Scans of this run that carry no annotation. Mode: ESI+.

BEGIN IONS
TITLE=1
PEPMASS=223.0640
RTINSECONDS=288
190.9988 999
223.0651 836
209.0116 680
160.9551 482
118.0386 465
171.0646 422
128.9968 413
159.9581 396
81.0317 344
139.0333 327
END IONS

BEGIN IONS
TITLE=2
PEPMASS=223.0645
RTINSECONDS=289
223.0633 999
205.1935 463
105.0330 427
195.0383 390
177.9801 381
155.9953 327
207.1386 327
189.1683 318
182.0055 300
110.0731 291
END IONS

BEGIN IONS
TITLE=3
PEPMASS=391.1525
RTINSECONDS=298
391.1573 999
330.9641 206
200.9225 184
137.0976 177
223.0672 173
241.0760 162
243.8635 162
171.0308 159
357.9301 159
202.0256 155
END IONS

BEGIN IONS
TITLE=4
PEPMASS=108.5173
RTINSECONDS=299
96.0097 999
87.0055 295
90.9042 201
86.0079 148
78.0005 144
88.0001 127
82.9961 114
105.0153 114
77.0108 107
97.0273 107
END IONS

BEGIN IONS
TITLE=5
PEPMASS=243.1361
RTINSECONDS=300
243.1370 999
188.0928 134
216.0351 116
190.0649 102
182.9772 99
83.0867 87
139.0861 87
179.0009 87
237.0261 81
105.0331 78
END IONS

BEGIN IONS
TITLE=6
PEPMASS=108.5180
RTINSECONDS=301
96.0092 999
87.0039 739
95.0069 198
77.9984 178
97.0080 157
END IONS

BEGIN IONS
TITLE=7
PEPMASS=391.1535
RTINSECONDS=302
149.0231 999
322.9569 845
356.1689 538
139.0033 525
245.9299 525
271.0912 500
129.0334 486
359.0636 486
100.1102 461
283.0302 448
END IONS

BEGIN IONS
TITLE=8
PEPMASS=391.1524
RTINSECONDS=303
391.1516 999
149.0271 158
233.0869 136
217.0170 125
173.9819 120
263.9335 85
331.0588 85
192.8502 82
117.0360 80
227.1671 80
END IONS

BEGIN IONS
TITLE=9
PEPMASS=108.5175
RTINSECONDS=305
87.0045 999
96.0100 671
77.9983 346
82.9966 164
105.0161 128
106.0134 125
END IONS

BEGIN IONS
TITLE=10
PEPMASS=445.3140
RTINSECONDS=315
445.3117 999
260.9688 97
204.8995 94
391.0489 94
402.2254 92
292.0272 90
250.0303 88
333.9634 83
149.0173 81
157.0901 81
END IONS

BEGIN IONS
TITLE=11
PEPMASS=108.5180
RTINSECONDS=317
87.0047 999
96.0092 364
86.0042 113
105.0126 113
98.0134 95
78.0395 92
88.0234 92
97.0351 69
96.0315 61
END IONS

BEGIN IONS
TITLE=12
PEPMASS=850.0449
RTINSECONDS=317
808.0052 999
245.9380 208
808.9983 198
675.9770 164
212.9175 146
175.9895 135
623.7084 119
228.9169 105
299.9311 103
320.9203 103
END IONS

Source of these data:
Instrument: maXis
Run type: blank
Study: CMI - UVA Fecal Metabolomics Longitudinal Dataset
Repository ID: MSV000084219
